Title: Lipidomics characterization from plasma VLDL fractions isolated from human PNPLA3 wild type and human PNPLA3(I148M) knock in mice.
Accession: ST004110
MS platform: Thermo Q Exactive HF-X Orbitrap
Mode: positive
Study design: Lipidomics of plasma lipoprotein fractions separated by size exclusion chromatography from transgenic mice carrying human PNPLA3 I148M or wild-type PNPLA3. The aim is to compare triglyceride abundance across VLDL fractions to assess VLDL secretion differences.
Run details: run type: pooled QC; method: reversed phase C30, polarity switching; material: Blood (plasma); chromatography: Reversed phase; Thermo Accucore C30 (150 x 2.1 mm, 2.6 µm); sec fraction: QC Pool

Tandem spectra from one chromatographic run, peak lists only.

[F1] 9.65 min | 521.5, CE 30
51.2  172; 54.0  189;
60.6  198; 65.5  252;
68.2  180; 77.0  200;
86.5  196; 88.0  207;
89.6  201; 92.5  216;
106.7  207; 143.5  200;
172.2  203; 182.3  263;
220.8  925; 220.8  999;
301.5  570

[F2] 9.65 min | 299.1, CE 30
50.8  329; 58.1  326;
58.6  276; 59.5  306;
63.5  376; 63.7  329;
64.2  326; 66.0  330;
71.6  339; 76.6  311;
81.4  388; 97.9  293;
105.4  391; 120.5  341;
144.5  335; 158.6  362;
170.2  328; 223.3  999;
223.4  535

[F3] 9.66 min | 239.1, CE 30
59.4  344; 59.8  280;
60.2  306; 62.9  314;
65.2  272; 65.5  304;
66.3  268; 74.0  336;
108.6  325; 125.4  374;
137.1  320; 224.8  999

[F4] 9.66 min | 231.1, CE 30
53.9  260; 64.5  208;
65.3  260; 65.4  226;
65.5  218; 65.6  246;
68.1  255; 70.9  290;
77.2  253; 80.8  221;
83.0  243; 86.2  254;
88.2  219; 126.0  231;
134.8  243; 150.7  244;
169.8  274; 172.3  231;
223.9  999

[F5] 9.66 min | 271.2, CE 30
53.6  449; 58.6  438;
62.7  410; 65.3  469;
65.3  470; 72.2  480;
73.9  500; 89.1  418;
90.3  422; 95.4  519;
98.9  428; 157.4  454;
183.8  460; 218.4  453;
224.9  955; 224.9  999

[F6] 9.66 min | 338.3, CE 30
50.7  342; 53.7  297;
56.0  315; 58.7  310;
58.8  336; 61.0  317;
65.9  317; 69.9  386;
73.8  381; 74.6  292;
79.1  314; 81.3  361;
81.9  380; 90.6  349;
94.5  298; 140.7  317;
163.7  325; 182.9  313;
196.3  299; 222.8  999;
301.5  560

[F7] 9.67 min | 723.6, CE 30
50.9  378; 55.6  361;
60.8  376; 62.8  400;
62.9  375; 62.9  342;
63.1  372; 65.4  458;
65.5  365; 75.0  467;
77.3  426; 80.7  398;
93.1  388; 98.7  469;
102.1  501; 116.6  371;
126.2  453; 127.7  430;
132.5  445; 155.6  459;
155.9  477; 174.1  354;
217.0  420; 224.9  999;
266.3  453; 313.1  553;
350.3  449; 390.4  425;
443.9  458

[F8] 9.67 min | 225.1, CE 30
50.9  402; 54.0  375;
55.1  420; 55.4  369;
58.1  388; 61.3  407;
65.2  389; 65.3  413;
67.6  423; 67.9  449;
67.9  476; 83.9  427;
84.7  436; 100.4  425;
108.9  419; 145.9  451;
149.0  384; 186.7  406;
225.4  999

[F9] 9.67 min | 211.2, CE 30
60.4  999; 62.0  721;
62.8  719; 64.7  755;
65.3  937; 65.3  686;
68.0  832; 70.8  944;
80.6  838; 97.6  827;
105.8  798; 121.8  700;
137.5  901; 153.8  639

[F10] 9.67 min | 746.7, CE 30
52.4  476; 55.0  431;
56.5  397; 58.1  390;
58.4  402; 60.1  428;
62.8  413; 65.3  454;
70.8  606; 73.8  511;
76.0  503; 77.1  716;
80.6  476; 85.0  475;
88.2  459; 97.1  451;
100.8  453; 108.2  508;
113.0  447; 115.2  467;
116.0  412; 132.0  536;
149.9  438; 191.5  487;
223.3  438; 225.4  516;
225.4  999; 357.8  520;
457.4  545; 486.0  499

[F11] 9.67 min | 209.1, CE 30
55.2  674; 56.3  594;
57.8  578; 58.6  504;
63.4  619; 65.9  999;
66.0  919; 68.6  631;
68.6  630; 71.5  691;
71.5  741; 73.0  577;
74.6  805; 126.1  763;
140.3  729; 154.2  660;
189.0  711

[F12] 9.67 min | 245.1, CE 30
62.5  328; 65.1  370;
81.5  342; 91.4  302;
93.3  345; 119.0  346;
129.5  329; 149.6  353;
213.7  357; 216.9  323;
222.6  999; 222.6  765

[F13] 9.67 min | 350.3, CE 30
65.6  194; 73.8  176;
76.9  175; 84.1  174;
84.6  181; 88.1  176;
93.5  167; 136.5  203;
144.5  209; 176.9  173;
222.0  999; 224.2  178;
228.5  182; 228.5  189;
301.5  296

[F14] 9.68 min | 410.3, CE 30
51.1  397; 53.2  387;
56.4  361; 58.2  418;
58.5  410; 64.9  378;
102.6  381; 104.6  528;
122.9  386; 125.7  428;
126.8  388; 132.5  381;
132.6  384; 138.4  383;
139.5  452; 164.8  407;
179.4  445; 182.8  377;
224.9  999; 253.6  441;
254.5  488; 398.7  496

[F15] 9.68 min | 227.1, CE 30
51.5  396; 51.6  396;
62.5  424; 73.3  367;
76.8  368; 123.4  408;
125.0  410; 177.4  382;
221.2  387; 225.4  999

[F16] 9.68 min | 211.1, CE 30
52.4  730; 52.5  728;
55.4  730; 65.7  799;
84.9  872; 92.8  861;
97.3  850; 101.6  705;
102.5  702; 109.0  888;
122.5  856; 125.9  788;
126.8  737; 126.8  859;
135.7  759; 140.3  747;
142.3  999; 159.9  892;
172.5  771; 208.7  858

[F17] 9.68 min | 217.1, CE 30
51.2  861; 56.0  796;
62.2  863; 65.0  904;
65.5  805; 68.2  814;
77.3  887; 83.8  799;
87.6  842; 98.0  766;
114.8  905; 117.8  946;
149.1  834; 205.0  999

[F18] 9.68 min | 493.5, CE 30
50.7  262; 53.0  269;
54.5  313; 61.4  302;
61.6  274; 62.4  311;
62.7  295; 62.7  293;
65.3  299; 65.4  334;
70.9  370; 73.8  312;
77.1  331; 110.1  316;
154.2  290; 162.0  309;
163.9  294; 170.9  317;
178.9  328; 201.8  330;
224.6  999; 233.9  301;
301.5  376; 321.7  290;
324.6  349; 367.0  354;
405.2  364; 410.3  390;
482.2  380

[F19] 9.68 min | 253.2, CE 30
50.7  259; 52.1  250;
52.5  279; 62.9  313;
63.3  305; 65.3  309;
67.2  283; 67.9  277;
90.8  279; 104.4  279;
131.0  274; 133.0  311;
170.7  279; 196.7  328;
224.6  999

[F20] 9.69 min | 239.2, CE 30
52.8  420; 58.6  459;
61.0  427; 65.9  532;
68.6  607; 99.9  474;
100.5  483; 130.8  470;
166.6  464; 170.1  455;
224.6  999

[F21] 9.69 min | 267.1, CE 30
53.4  156; 65.4  170;
68.3  212; 71.0  197;
74.9  210; 80.5  187;
91.6  216; 137.9  185;
154.8  208; 215.2  181;
222.1  999

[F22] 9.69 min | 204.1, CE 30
57.8  738; 62.3  781;
65.3  819; 65.4  841;
65.4  999; 70.8  985;
77.1  725; 77.2  837;
78.8  745; 80.9  810;
86.0  804; 86.8  772;
88.4  807; 89.4  887;
92.5  839; 100.4  839;
144.7  819; 153.4  791;
187.3  777; 188.2  801

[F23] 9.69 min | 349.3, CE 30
56.1  415; 62.7  433;
64.8  419; 65.3  482;
66.9  409; 67.2  435;
67.9  519; 70.8  601;
77.1  615; 77.4  436;
92.8  469; 111.6  458;
125.9  402; 127.2  397;
150.0  477; 151.4  412;
189.5  503; 225.3  999;
225.3  442; 237.9  416;
261.6  518; 347.3  556

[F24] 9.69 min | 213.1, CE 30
60.5  774; 61.0  932;
62.4  900; 63.5  873;
65.1  889; 71.5  759;
73.9  830; 74.6  940;
77.5  738; 95.5  773;
95.6  856; 102.5  754;
120.5  826; 120.9  867;
138.6  949; 189.9  999;
206.2  988

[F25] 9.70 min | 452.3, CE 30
53.5  182; 60.3  168;
63.4  175; 66.5  189;
89.4  200; 99.0  197;
107.4  197; 113.6  200;
122.9  185; 145.9  194;
221.1  223; 221.6  241;
221.6  999; 221.6  199;
301.5  408; 341.5  198

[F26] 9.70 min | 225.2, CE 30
62.8  847; 62.8  787;
62.8  757; 62.8  740;
65.4  864; 65.4  847;
65.4  714; 68.0  999;
80.6  830; 80.7  732;
92.6  913; 98.0  654;
102.1  725; 103.3  855;
113.8  712; 133.8  667;
134.3  784; 149.7  847;
212.3  713

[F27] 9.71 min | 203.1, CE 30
53.6  656; 65.0  759;
65.4  689; 65.4  988;
65.4  639; 65.4  683;
66.0  682; 66.2  679;
68.1  890; 69.7  810;
74.4  808; 77.1  999;
77.1  726; 84.5  812;
97.2  718; 126.2  701;
158.9  814; 165.8  900;
173.3  763; 190.3  777;
191.3  943

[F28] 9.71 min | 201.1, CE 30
51.4  800; 52.6  745;
53.6  897; 61.0  831;
62.8  811; 63.1  874;
68.1  922; 70.9  802;
74.0  980; 74.1  999;
77.3  793; 77.3  821;
79.4  940; 88.2  956;
92.8  852; 101.9  773;
114.7  870; 119.5  802;
134.6  749; 150.7  856;
154.6  755; 155.6  779;
171.9  800; 173.6  779;
188.2  776

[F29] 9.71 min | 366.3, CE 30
56.5  500; 58.8  335;
62.0  336; 64.9  316;
65.3  355; 65.4  358;
68.0  398; 84.3  393;
87.6  354; 99.1  358;
102.5  356; 111.2  358;
115.2  381; 128.5  381;
160.4  356; 215.7  361;
225.4  999

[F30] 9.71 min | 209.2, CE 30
50.2  761; 55.9  751;
59.6  772; 60.4  762;
65.3  996; 65.4  822;
73.2  880; 77.7  824;
80.8  919; 84.5  841;
92.3  999; 94.1  764;
146.6  972; 160.2  857;
161.4  769; 166.2  784;
188.7  822

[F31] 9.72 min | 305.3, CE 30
62.8  294; 65.3  229;
68.1  361; 68.1  289;
79.6  288; 80.6  287;
84.3  287; 88.6  273;
90.3  257; 91.1  344;
174.2  297; 203.2  303;
208.2  272; 221.3  281;
223.3  999; 223.3  341;
224.8  273; 257.0  288;
275.0  264; 286.5  278;
301.5  393

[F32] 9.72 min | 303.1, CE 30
55.4  312; 56.6  308;
56.8  348; 56.8  297;
61.6  311; 63.3  332;
65.8  324; 65.8  301;
68.6  469; 71.5  312;
78.9  282; 86.7  366;
89.7  305; 91.1  331;
95.9  277; 126.8  326;
129.2  306; 142.4  312;
151.8  300; 223.3  419;
223.3  999; 269.7  346

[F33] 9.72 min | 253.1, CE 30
54.0  255; 55.6  224;
58.2  241; 60.9  226;
61.0  243; 62.9  290;
65.4  223; 71.1  282;
77.6  311; 102.9  235;
112.4  256; 164.4  281;
203.1  274; 203.2  269;
221.7  659; 221.7  999;
223.8  239

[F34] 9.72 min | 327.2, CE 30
56.0  381; 62.8  476;
63.4  442; 65.3  419;
65.3  410; 68.0  454;
73.9  429; 79.0  409;
80.5  409; 81.3  415;
83.4  428; 100.9  414;
102.1  434; 102.8  400;
112.7  405; 126.2  470;
129.0  441; 159.1  463;
180.1  431; 188.0  466;
197.1  449; 225.2  999;
319.8  522; 321.7  472

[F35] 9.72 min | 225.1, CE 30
55.1  501; 58.2  462;
60.9  500; 61.1  473;
65.9  524; 68.6  475;
68.7  499; 70.6  490;
71.2  535; 74.6  435;
84.3  507; 85.0  529;
93.0  477; 94.6  500;
94.7  470; 98.3  495;
100.7  431; 102.1  555;
108.5  547; 114.9  453;
117.0  453; 142.4  450;
164.5  468; 184.7  489;
224.9  720; 224.9  999

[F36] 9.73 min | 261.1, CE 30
65.1  144; 66.3  130;
72.7  150; 96.6  155;
97.5  185; 221.4  999

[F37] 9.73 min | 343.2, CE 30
53.6  187; 54.6  148;
65.4  163; 65.6  158;
68.2  163; 68.2  186;
81.5  145; 86.2  166;
88.3  165; 115.6  161;
137.8  173; 138.1  204;
141.3  147; 207.2  177;
221.1  999; 285.0  178;
301.5  496; 307.7  171;
340.5  168

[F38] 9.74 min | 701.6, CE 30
60.5  173; 70.6  184;
71.1  202; 82.1  161;
92.4  155; 107.2  190;
129.8  155; 131.4  169;
155.3  175; 155.9  163;
173.4  247; 220.9  999;
220.9  360; 301.5  297;
301.5  223; 315.4  189;
348.8  180; 399.2  195;
642.5  199; 672.3  168

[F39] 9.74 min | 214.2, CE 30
54.0  732; 62.8  752;
64.8  705; 65.4  694;
65.4  753; 65.4  690;
65.4  720; 68.1  742;
68.1  787; 77.2  731;
77.3  999; 82.1  802;
84.4  804; 99.3  804;
114.4  757; 116.9  823;
133.6  743; 150.1  908;
170.6  725; 171.6  698

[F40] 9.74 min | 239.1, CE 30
59.6  373; 62.8  309;
62.8  385; 65.3  316;
68.1  449; 78.2  321;
80.7  377; 92.7  350;
101.4  347; 117.4  333;
152.4  334; 214.3  371;
225.6  999; 236.2  357
